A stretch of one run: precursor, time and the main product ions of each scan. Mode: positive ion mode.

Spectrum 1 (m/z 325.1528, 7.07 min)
233.067 28
224.084 17
223.081 79
206.076 11
205.073 63
196.090 15
195.084 100
194.079 17
179.092 33
178.084 80
177.077 33
167.092 94
165.077 16
152.069 19

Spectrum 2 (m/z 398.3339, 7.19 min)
353.326 26
352.324 100
284.261 4
230.145 7
212.137 5
185.144 3
184.140 34
166.129 6
156.071 4
144.075 3
138.136 15
128.078 6
110.071 3
98.068 7

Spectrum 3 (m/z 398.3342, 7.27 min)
354.332 5
353.327 29
352.324 100
284.263 3
230.144 6
212.135 4
185.143 3
184.140 27
166.129 8
156.073 3
138.136 14
128.078 5
98.069 4

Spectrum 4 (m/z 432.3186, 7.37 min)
388.313 6
387.310 31
386.307 100
264.129 4
246.120 8
219.124 7
218.124 50
200.113 19
173.124 2
172.119 13
120.090 2
119.092 3
99.053 4

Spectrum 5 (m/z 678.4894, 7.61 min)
535.475 5
292.237 21
291.236 100
273.227 9
248.215 14
247.211 76
221.146 5
209.125 6
177.120 18
165.099 15
163.116 5
147.089 10
133.092 17
121.074 11

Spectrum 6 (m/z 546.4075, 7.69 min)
403.236 9
292.238 27
291.235 96
273.224 9
248.215 18
247.212 100
209.122 22
177.121 11
165.096 21
163.119 6
149.103 6
147.089 16
133.095 12
121.075 25

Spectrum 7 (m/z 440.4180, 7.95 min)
394.368 3
342.331 4
341.328 33
340.325 100
301.299 3
300.292 14
284.271 21
283.268 60
102.100 5

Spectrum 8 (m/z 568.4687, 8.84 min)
394.367 5
370.363 4
369.357 22
368.354 100
328.321 2
312.300 6
311.298 37
123.125 5
102.100 5

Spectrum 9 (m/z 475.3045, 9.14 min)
365.180 3
364.177 15
363.173 73
308.118 22
307.114 100
269.063 2
252.058 12
251.051 97
147.124 2

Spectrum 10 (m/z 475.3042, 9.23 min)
364.177 15
363.173 64
308.116 16
307.113 100
253.053 3
252.055 12
251.052 83

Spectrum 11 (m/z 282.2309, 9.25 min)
224.149 4
212.143 4
211.141 24
210.135 23
170.101 2
135.109 12
134.105 100
133.096 2
106.075 8

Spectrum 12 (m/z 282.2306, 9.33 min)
212.145 11
211.141 33
210.132 25
135.105 17
134.104 100

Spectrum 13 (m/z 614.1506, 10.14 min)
359.031 40
357.071 28
356.073 38
355.072 100
341.020 14
300.066 16
299.065 38
287.012 17
286.013 26
285.014 77
281.056 14
267.004 33
225.050 54
223.070 44

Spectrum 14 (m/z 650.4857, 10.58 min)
511.459 6
510.458 33
509.456 100
508.435 5
507.440 13
313.335 5
312.330 26
299.266 9
285.251 5
268.269 8
254.254 8
211.211 8
109.110 7

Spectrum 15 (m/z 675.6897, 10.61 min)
535.470 5
339.348 28
338.345 100
322.324 8
321.319 35
304.312 7
303.309 24
282.283 4
268.268 5
254.257 4
240.237 4
226.223 5
212.207 4
109.109 4

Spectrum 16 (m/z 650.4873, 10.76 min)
511.465 5
510.460 24
509.455 100
508.443 5
507.439 11
299.262 9
285.247 6
268.268 7
254.255 6
211.211 4
109.108 4
95.093 3

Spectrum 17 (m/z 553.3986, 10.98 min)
551.377 100
299.063 23

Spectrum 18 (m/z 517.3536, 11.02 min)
515.423 9
419.236 7
364.175 24
363.174 100
308.116 19
307.112 73
252.055 4
251.053 29

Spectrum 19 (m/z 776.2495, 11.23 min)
429.088 18
371.101 15
360.030 10
359.029 41
357.069 19
356.071 31
355.071 100
341.021 20
300.063 13
299.067 39
285.012 31
281.053 15
225.048 20
223.067 21

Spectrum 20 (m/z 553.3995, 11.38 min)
315.184 6
314.188 19
313.185 100
312.175 3
263.203 7

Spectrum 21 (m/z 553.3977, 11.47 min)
551.381 5
315.181 7
314.188 12
313.185 100
263.202 6

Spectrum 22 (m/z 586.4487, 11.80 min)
532.385 2
531.377 10
530.375 31
476.316 5
475.317 29
474.312 100
419.257 7
418.250 35
363.195 3
362.191 13
324.211 3
307.131 4
306.131 4
282.165 3

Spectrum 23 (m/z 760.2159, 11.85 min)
429.087 14
359.028 22
357.073 18
356.071 30
355.073 100
301.066 14
300.066 16
299.066 69
297.085 10
285.013 20
281.055 33
267.001 10
225.051 29
223.069 43

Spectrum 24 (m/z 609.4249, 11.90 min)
479.266 44
441.227 50
369.212 100

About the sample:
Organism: Xanthomonas retroflexus and Paenibacillus amylolyticus
Acquired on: microTOF LC
Preparation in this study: Agar plugs extracted with methanol, butanol and ethyl acetate, pooled, dried and redissolved in 20% methanol. Kinetex C18 column, water/acetonitrile with formic acid gradient, micrOTOF-Q II, positive ESI, data-dependent MS/MS.
Sample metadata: medium: 50% tryptic soy agar; treatment: co-culture interaction zone; extract: pooled methanol, butanol and ethyl acetate; time: 24 h
Project: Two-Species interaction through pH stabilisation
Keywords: Metabolomics, Bacteria
